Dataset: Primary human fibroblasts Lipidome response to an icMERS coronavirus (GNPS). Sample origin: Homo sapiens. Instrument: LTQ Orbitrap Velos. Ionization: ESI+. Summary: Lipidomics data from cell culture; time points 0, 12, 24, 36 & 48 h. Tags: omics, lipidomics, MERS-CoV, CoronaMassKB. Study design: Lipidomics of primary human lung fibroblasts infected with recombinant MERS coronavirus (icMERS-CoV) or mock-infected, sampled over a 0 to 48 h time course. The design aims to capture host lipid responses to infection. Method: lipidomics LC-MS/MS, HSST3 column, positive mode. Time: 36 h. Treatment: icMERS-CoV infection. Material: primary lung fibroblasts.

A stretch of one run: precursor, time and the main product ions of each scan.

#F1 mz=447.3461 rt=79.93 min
Large (over 15%): 141.0316, 289.1077, 307.1552
Small (up to 15%): 85.0915, 99.0760, 431.0957

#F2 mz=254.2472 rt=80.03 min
Large (over 15%): 100.1129, 155.1977, 178.2301, 194.0803, 195.2368, 212.2589, 236.2474, 237.1879
Small (up to 15%): 122.9982, 142.1300, 144.1448, 168.1668, 169.1767, 197.1580, 208.2107, 210.1764, 211.1359, 218.2359

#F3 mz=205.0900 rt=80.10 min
Large (over 15%): 147.1484, 149.1911, 161.2099, 163.1680, 164.0737, 177.1523, 187.1770, 188.0771
Small (up to 15%): 93.0825, 143.1207, 151.0060, 188.9715

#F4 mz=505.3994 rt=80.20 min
Large (over 15%): 417.1802, 445.5173, 447.4126, 487.4997, 488.5281, 496.9915
Small (up to 15%): 225.1965, 281.1180, 283.0439, 375.3405, 429.4585, 431.2739, 442.5094, 451.4385, 459.4920, 469.5239, 471.4316, 483.4258

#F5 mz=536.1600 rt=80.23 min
Large (over 15%): 149.0444, 281.0503, 299.0609, 359.0273, 415.0351, 476.8688
Small (up to 15%): 167.0549, 221.0833, 223.0628, 239.0939, 341.0168, 344.9751, 417.8558, 503.1052

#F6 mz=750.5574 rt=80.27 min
Large (over 15%): 364.3380, 387.2935, 390.4473, 626.7747, 690.5652, 715.8424, 732.6750, 733.8170
Small (up to 15%): 361.3552, 560.5068, 609.6614, 662.9250, 665.5013, 706.5958, 707.7623, 714.0671, 715.0144, 734.6261

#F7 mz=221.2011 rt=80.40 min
Large (over 15%): 161.1183, 179.2076, 203.1552
Small (up to 15%): 135.1256, 137.1636, 157.1170, 163.1311, 165.1592, 221.2005

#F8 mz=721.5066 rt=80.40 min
Large (over 15%): 184.0726
Small (up to 15%): 91.0561, 102.0969, 106.8893, 109.9345, 123.0412, 185.0767, 222.1431, 251.1662, 297.2161, 370.8494, 371.1590, 487.2168, 567.3904, 595.3414, 702.5221

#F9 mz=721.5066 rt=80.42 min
Large (over 15%): 184.1808, 595.2914, 636.4297, 660.8981, 661.6270, 663.6261, 675.5870, 685.8060, 686.7754, 703.0371, 703.8214, 704.7720
Small (up to 15%): 532.8191, 559.7144, 588.5005, 643.6927, 647.4276, 662.6285

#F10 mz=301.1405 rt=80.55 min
Large (over 15%): 241.2306, 245.1440, 283.2541
Small (up to 15%): 192.2442, 211.1225, 215.1056, 225.0292, 227.1849, 259.2539, 260.2784, 265.7084

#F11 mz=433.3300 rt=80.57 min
Large (over 15%): 127.1016, 141.1404, 275.1805, 289.1499, 320.9809, 322.9822, 415.4569, 416.3677
Small (up to 15%): 149.1177, 209.1346, 211.0558, 293.2090, 307.3754, 319.0544, 321.9109, 324.0268, 345.1337, 375.4622

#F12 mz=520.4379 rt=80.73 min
Large (over 15%): 502.4923, 503.3872
Small (up to 15%): 371.3197, 460.3816, 461.2986, 462.4485, 484.4941, 485.5919

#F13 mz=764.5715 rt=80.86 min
Large (over 15%): 387.4043, 576.4996, 623.5474, 679.5693, 704.5859, 707.0845, 728.8097, 729.7510, 746.6768, 747.5989
Small (up to 15%): 184.0529, 283.1184, 579.5211, 588.5861, 599.5478, 627.6714, 662.4899, 688.4520

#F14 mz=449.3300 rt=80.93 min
Large (over 15%): 141.1074, 142.1266, 289.2516, 290.1812, 291.1763, 308.3349, 309.3474, 389.3621, 413.4907, 431.4176, 432.3483, 433.2530
Small (up to 15%): 99.0872, 100.1320, 390.6990, 391.4198, 393.4135, 440.3285

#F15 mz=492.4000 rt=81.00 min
Large (over 15%): 432.4065, 433.4529, 434.4133, 447.4752, 474.3667, 475.4698
Small (up to 15%): 270.0928, 325.2094, 343.1879, 387.1069, 393.2037, 404.3254, 435.3020, 446.4179, 448.5049, 456.5123, 483.6544, 484.6790

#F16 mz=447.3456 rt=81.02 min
Large (over 15%): 141.0688, 289.1125, 307.1897
Small (up to 15%): 85.1182, 99.0893, 148.9941, 431.1567

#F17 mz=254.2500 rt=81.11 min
Large (over 15%): 178.2112, 194.2485, 195.1916, 212.2470, 236.2682, 237.2300
Small (up to 15%): 126.1704, 137.0749, 142.1567, 154.1769, 156.1518, 168.1683, 180.0620, 196.2076, 208.2343, 209.1955, 210.1497

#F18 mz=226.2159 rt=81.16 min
Large (over 15%): 86.0883, 100.1340, 141.0783, 150.0746, 166.0853, 167.1283, 208.1659, 209.0921
Small (up to 15%): 123.0364, 168.0847, 184.2082

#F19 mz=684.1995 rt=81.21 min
Large (over 15%): 132.1378, 149.0443, 167.0546, 221.0833, 225.0420, 239.0938, 285.0086, 299.0608, 341.0165, 355.0683, 359.0271, 552.6055
Small (up to 15%): 223.0630, 281.0500, 296.3301, 324.9853, 400.9831, 418.9948

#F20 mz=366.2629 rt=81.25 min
Large (over 15%): 348.3038, 349.3299
Small (up to 15%): 166.2147, 173.2088, 196.2342, 235.2102, 267.2468, 277.2108, 306.2182, 308.2767, 309.2875, 310.3092, 324.2633, 325.1236, 330.3780, 331.3594, 332.0515

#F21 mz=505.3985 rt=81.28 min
Large (over 15%): 445.3915, 469.3635, 487.5391, 488.4202
Small (up to 15%): 151.1924, 281.2141, 282.2745, 283.1720, 285.2263, 343.1571, 357.1283, 361.4201, 417.3661, 420.3676, 441.5397, 447.3690, 470.5611, 497.1599

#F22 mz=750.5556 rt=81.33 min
Large (over 15%): 364.3714, 387.2634, 390.3909, 493.5106, 626.8134, 663.5470, 676.5422, 690.0668, 690.8087, 691.5524, 714.8301, 715.8033, 732.6278, 733.7006
Small (up to 15%): 366.1451, 471.5732, 604.8094, 696.9672

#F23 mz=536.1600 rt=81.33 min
Large (over 15%): 149.0444, 281.0503, 299.0609, 359.0273, 415.0352, 476.8685
Small (up to 15%): 167.0549, 221.0836, 223.0628, 239.0941, 341.0169, 344.9753, 417.8557, 503.1055

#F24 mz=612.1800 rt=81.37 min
Large (over 15%): 221.0833, 355.0686, 356.0692, 357.0663
Small (up to 15%): 149.0443, 223.0797, 239.0937, 241.0902, 281.0502, 283.0477, 285.0092, 287.0062, 299.0608, 300.0612, 301.0571, 402.9802, 417.0334, 491.0505

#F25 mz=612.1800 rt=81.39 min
Large (over 15%): 355.0933, 356.0667, 357.1041
Small (up to 15%): 283.1591, 373.1600, 579.1701, 593.7053, 594.6101, 595.3796

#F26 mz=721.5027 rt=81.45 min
Large (over 15%): 595.4965, 647.6633, 661.7111, 663.5769, 685.7588, 702.7986, 703.7456, 704.6436
Small (up to 15%): 533.4610, 579.1353, 597.6688, 601.3781, 603.6446, 633.4500, 636.1087, 636.8070, 662.4316, 677.7607

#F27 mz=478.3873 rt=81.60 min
Large (over 15%): 418.4524, 420.4906, 459.6585, 460.4989, 461.3367
Small (up to 15%): 245.2950, 335.2837, 383.8161, 391.4192, 404.3611, 405.4456, 416.2606, 421.2928, 425.2812, 434.6718, 436.3662, 442.4580, 443.3299

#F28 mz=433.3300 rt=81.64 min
Large (over 15%): 127.0516, 141.0975, 275.1625, 289.1768, 320.9211, 322.9736, 415.4274, 416.2988
Small (up to 15%): 85.0468, 149.0722, 208.9952, 210.9677, 293.2135, 307.1908, 318.9483, 321.9767, 323.7861, 373.2054

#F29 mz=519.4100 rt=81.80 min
Large (over 15%): 459.5343, 461.4720, 501.5454, 503.3689
Small (up to 15%): 281.2556, 311.2051, 387.2248, 389.3795, 417.4520, 431.2744, 434.2467, 445.2758, 460.3820, 473.5192, 475.2964, 483.5706, 509.8759, 510.9302

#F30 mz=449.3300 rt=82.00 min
Large (over 15%): 141.1060, 142.1363, 289.0770, 290.1528, 291.2446, 431.4322, 432.5013, 433.2239
Small (up to 15%): 99.1377, 100.0638, 263.2207, 308.2440, 309.2787, 389.3776, 391.2969, 393.3958, 403.3426, 413.4486

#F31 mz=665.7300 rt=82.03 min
Large (over 15%): 352.3924, 665.7340
Small (up to 15%): 338.3768, 353.3957, 356.3866, 357.3904, 646.7201, 647.7237

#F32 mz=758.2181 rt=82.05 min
Large (over 15%): 149.0442, 184.0726, 221.0833, 281.0502, 299.0606, 341.0165, 355.0685, 359.0271, 415.0345
Small (up to 15%): 167.0549, 225.0419, 239.0940, 285.0080, 344.9747, 429.0865

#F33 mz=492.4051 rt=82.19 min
Large (over 15%): 407.1548, 432.4410, 447.5224, 474.4675, 475.4679, 483.5545
Small (up to 15%): 305.2719, 307.2809, 343.2483, 405.2285, 419.3190, 428.8443, 433.3913, 434.3535, 436.3094, 437.4078, 446.8766, 448.3975

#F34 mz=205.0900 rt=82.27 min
Large (over 15%): 147.1485, 149.0346, 163.1666, 164.0791, 187.1842, 188.0528
Small (up to 15%): 93.0927, 123.1557, 135.1400, 137.1558, 145.1906

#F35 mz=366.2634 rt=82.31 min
Large (over 15%): 306.2440, 308.3726, 322.2370, 348.3109, 349.2868
Small (up to 15%): 180.1615, 209.1858, 239.2442, 251.2681, 265.2373, 279.2596, 282.1226, 292.0493, 303.1733, 307.3539, 309.2156, 321.2971, 338.4063

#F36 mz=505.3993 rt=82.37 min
Large (over 15%): 283.1318, 417.2152, 445.4346, 447.3773, 469.4402, 487.5144, 496.9936
Small (up to 15%): 281.0892, 363.2017, 415.3813, 427.5127, 428.5096, 429.4675, 431.4514, 446.3221, 461.4190, 488.4550, 497.6011

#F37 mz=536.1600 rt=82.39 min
Large (over 15%): 149.0443, 281.0503, 299.0609, 359.0274, 415.0352, 476.8683
Small (up to 15%): 167.0549, 221.0835, 223.0627, 239.0940, 320.9182, 341.0169, 344.9750, 417.8555, 503.1052

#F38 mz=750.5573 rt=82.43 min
Large (over 15%): 364.3821, 387.2469, 390.4318, 626.7902, 732.7279, 733.7926
Small (up to 15%): 361.4337, 392.3600, 609.6376, 663.5886, 665.5247, 674.7905, 690.8085, 692.6855, 693.6276, 704.7731, 715.7437, 731.7681

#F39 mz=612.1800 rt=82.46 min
Large (over 15%): 221.0833, 299.0607, 355.0684, 356.0691, 357.0662
Small (up to 15%): 149.0441, 222.0838, 223.0796, 239.0940, 281.0504, 283.0474, 285.0081, 287.0061, 301.0578, 402.9811, 417.0334, 420.9914, 491.0505

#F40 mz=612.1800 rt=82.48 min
Large (over 15%): 355.1059, 356.1130, 357.0969
Small (up to 15%): 221.0859, 281.1612, 373.2009, 579.2054, 593.5776, 594.5746, 595.5071

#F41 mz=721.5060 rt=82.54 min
Large (over 15%): 184.1549, 595.5495, 660.8456, 661.5900, 663.6610, 685.8068, 702.9216, 703.7729, 704.7361
Small (up to 15%): 591.7157, 606.7434, 633.6451, 636.5354, 647.6102, 649.1036, 662.9341, 667.7076, 686.8888

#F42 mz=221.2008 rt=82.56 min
Large (over 15%): 161.1445, 165.1249, 193.1371, 203.1964
Small (up to 15%): 111.1202, 123.1231, 150.0959, 151.1646, 162.0883, 163.1991, 164.1414, 177.1259, 179.1257, 194.1596, 204.1996

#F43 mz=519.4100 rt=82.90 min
Large (over 15%): 459.4466, 461.5070, 501.5098, 502.4218, 503.2706
Small (up to 15%): 387.3446, 401.3001, 417.4270, 431.3709, 434.3113, 443.4423, 445.3781, 460.4785, 462.4034, 475.5014, 483.4816, 491.4816, 510.7509

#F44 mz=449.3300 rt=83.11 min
Large (over 15%): 141.1631, 142.1426, 289.2881, 290.1900, 291.1826, 308.2058, 309.2169, 389.2838, 413.5016, 431.4082, 432.4835, 433.2141
Small (up to 15%): 85.1145, 99.1088, 335.3390, 361.3194, 391.3238, 405.3713

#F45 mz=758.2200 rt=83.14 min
Large (over 15%): 149.0442, 184.0725, 221.0830, 225.0415, 281.0499, 299.0606, 341.0164, 355.0685, 359.0269, 415.0349
Small (up to 15%): 167.0547, 239.0936, 285.0086, 344.9745, 429.0867

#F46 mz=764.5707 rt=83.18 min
Large (over 15%): 506.4717, 507.3631, 509.1466, 623.6791, 640.7927, 676.8585, 679.4771, 689.0945, 704.7368, 705.5267, 720.8701, 721.7200, 726.7684, 729.8540, 746.0787, 746.8417, 747.7976, 748.7620

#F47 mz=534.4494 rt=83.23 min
Large (over 15%): 474.4010, 475.4406, 476.4813, 516.5147, 517.4105, 525.4208
Small (up to 15%): 347.2734, 385.2612, 446.3066, 447.4072, 449.4500, 471.3425, 492.1881, 498.4626, 499.4317, 500.4627, 506.5100, 518.1769

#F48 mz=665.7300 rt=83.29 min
Large (over 15%): 608.4871, 609.4957, 646.8142, 647.7825, 648.7602
Small (up to 15%): 352.4305, 552.4855, 553.4067, 605.6543, 630.6402

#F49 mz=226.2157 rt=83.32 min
Large (over 15%): 86.1138, 100.1131, 141.0879, 150.1833, 166.0923, 167.1269, 208.1419, 209.1563
Small (up to 15%): 123.1651, 154.1982, 155.1425, 168.1198, 180.2284, 184.2115, 185.1424

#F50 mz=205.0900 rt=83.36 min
Large (over 15%): 109.1167, 145.1296, 146.9867, 149.0703, 163.1041, 177.1521, 187.2213, 188.1371
Small (up to 15%): 69.0246, 121.0749, 135.0772, 143.0465, 161.1571, 163.9956, 189.8313, 192.1375, 194.2306

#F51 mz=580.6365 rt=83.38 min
Large (over 15%): 562.7368, 563.7419
Small (up to 15%): 268.3080, 296.3607, 312.3394, 520.4700, 522.7920

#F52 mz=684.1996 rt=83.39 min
Large (over 15%): 132.1377, 149.0442, 221.0833, 225.0421, 239.0938, 285.0087, 299.0606, 341.0165, 355.0686, 359.0272, 552.6053
Small (up to 15%): 167.0548, 223.0624, 281.0505, 296.3297, 324.9854, 400.9827, 418.9934

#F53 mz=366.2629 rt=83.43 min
Large (over 15%): 306.2228, 324.2320, 348.3253, 349.3251
Small (up to 15%): 156.1808, 222.1490, 238.2131, 252.0508, 278.2355, 279.1929, 303.2073, 304.1836, 305.0697, 307.0847, 308.3713, 309.1726, 320.2510, 331.3386

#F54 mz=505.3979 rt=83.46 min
Large (over 15%): 283.1510, 447.3440, 487.5051, 488.3983, 497.1498
Small (up to 15%): 281.1412, 282.1584, 393.1491, 417.1278, 421.0035, 431.4749, 469.5360, 475.4784, 489.3373

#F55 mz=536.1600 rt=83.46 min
Large (over 15%): 149.0445, 281.0505, 299.0611, 359.0277, 415.0355, 476.8690
Small (up to 15%): 167.0550, 221.0837, 223.0629, 239.0941, 341.0171, 344.9754, 417.8562, 503.1055

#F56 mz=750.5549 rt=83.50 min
Large (over 15%): 364.3218, 390.4173, 690.6334, 732.7456
Small (up to 15%): 361.3048, 387.3046, 562.3501, 626.7979, 632.8817, 664.7423, 665.7664, 674.9124, 687.4561, 691.8083, 692.5615, 714.7852, 715.7386, 733.7793

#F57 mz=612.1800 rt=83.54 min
Large (over 15%): 221.0833, 355.0686, 356.0692, 357.0663
Small (up to 15%): 149.0442, 222.0841, 223.0797, 239.0937, 241.0907, 281.0498, 283.0474, 285.0085, 287.0057, 299.0606, 301.0578, 402.9815, 417.0330, 420.9908

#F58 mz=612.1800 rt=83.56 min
Large (over 15%): 355.1031, 356.0964, 357.0935
Small (up to 15%): 221.1839, 281.0793, 283.1339, 371.1610, 373.2188, 552.5313, 579.1789, 593.7698, 594.6132, 595.4260

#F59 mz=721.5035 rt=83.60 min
Large (over 15%): 184.0726
Small (up to 15%): 106.8899, 156.9972, 160.0631, 185.0763, 197.2127, 224.9416, 248.0654, 281.2346, 286.8808, 301.9340, 361.9777, 465.3191, 543.0003, 702.7222

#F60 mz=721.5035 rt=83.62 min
Large (over 15%): 595.4932, 607.1079, 621.1523, 631.7578, 660.6742, 661.6427, 663.6130, 678.8547, 685.5614, 686.7573, 702.8342, 703.7388, 704.6813
Small (up to 15%): 184.0583, 636.7874, 644.3147, 662.5084, 677.6793

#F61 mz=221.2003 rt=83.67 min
Large (over 15%): 149.1608, 161.0892, 163.1311, 165.0602, 203.1338
Small (up to 15%): 109.1438, 177.1244, 178.0559, 179.0699, 179.9393, 185.1396, 193.1442

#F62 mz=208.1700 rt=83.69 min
Large (over 15%): 208.1687
Small (up to 15%): 166.1584

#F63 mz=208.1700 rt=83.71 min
Large (over 15%): 69.0284, 102.1304, 149.1727, 166.1472, 172.0470, 173.0671, 173.9310, 181.1445, 190.1794
Small (up to 15%): 139.9875, 195.2352

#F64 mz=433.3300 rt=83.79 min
Large (over 15%): 98.9839
Small (up to 15%): 208.9523, 210.9491

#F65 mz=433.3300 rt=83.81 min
Large (over 15%): 127.0568, 141.0864, 275.1365, 289.1805, 307.1778, 318.9764, 320.9182, 322.9129, 415.4316, 416.3086
Small (up to 15%): 85.1149, 99.0675, 208.8967, 210.8836, 288.3318, 293.2518, 321.9869, 323.9761

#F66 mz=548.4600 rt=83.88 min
Large (over 15%): 97.1013, 98.9225, 109.1002, 111.1173, 117.9490, 120.9953, 133.0857, 167.9766, 223.9048, 280.3091, 315.7248, 496.1501

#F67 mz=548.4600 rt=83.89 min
Large (over 15%): 488.2998, 489.3306, 490.4667, 530.6037, 531.5209
Small (up to 15%): 305.2597, 306.2507, 399.1714, 402.3918, 429.4627, 471.4092, 491.3542, 503.3949, 504.4427, 507.3529, 512.4128, 513.4041, 539.9598

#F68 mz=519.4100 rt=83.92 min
Large (over 15%): 281.1650, 459.3064, 501.4961, 502.4254, 503.2253
Small (up to 15%): 347.1939, 387.2941, 434.3055, 435.3123, 442.3386, 445.3668, 457.2890, 460.4356, 461.4362, 474.8544, 483.4467, 489.8705, 491.7346

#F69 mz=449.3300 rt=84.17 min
Large (over 15%): 85.0895, 141.1207, 142.1065, 289.1528, 290.1726, 291.1844, 308.1713, 309.2773, 389.3730, 391.3908, 431.3715, 432.2407, 433.1943
Small (up to 15%): 393.0017, 403.4877, 405.3898, 413.4289, 414.3430

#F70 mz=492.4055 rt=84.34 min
Large (over 15%): 432.3908, 447.4836, 474.4506, 475.3392
Small (up to 15%): 255.2571, 343.2730, 361.2098, 403.1600, 404.2798, 407.2409, 433.5166, 434.3285, 435.5040, 448.3007, 450.2665, 456.3110, 457.3890, 483.3734

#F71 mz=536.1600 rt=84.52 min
Large (over 15%): 149.0444, 281.0504, 299.0609, 359.0277, 415.0353, 476.8689
Small (up to 15%): 167.0550, 221.0835, 223.0628, 239.0940, 341.0168, 344.9753, 417.8561, 503.1062

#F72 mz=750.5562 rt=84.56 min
Large (over 15%): 364.2514, 387.3069, 390.3680, 626.7663, 690.7407, 707.6903, 714.8065, 732.7399, 733.8071
Small (up to 15%): 534.5184, 565.7049, 566.6151, 676.5321, 692.4830, 693.7629, 706.0289, 716.9745, 732.0446

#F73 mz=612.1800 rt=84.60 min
Large (over 15%): 149.0444, 221.0835, 239.0940, 299.0605, 355.0688, 356.0695, 357.0665
Small (up to 15%): 222.0838, 223.0800, 281.0501, 285.0090, 286.0083, 287.0061, 300.0609, 301.0581, 402.9820, 417.0337, 420.9916

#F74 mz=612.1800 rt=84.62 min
Large (over 15%): 355.0812, 356.0982, 357.0865
Small (up to 15%): 283.1347, 373.0775, 579.1990, 593.6423, 594.5619, 595.3961
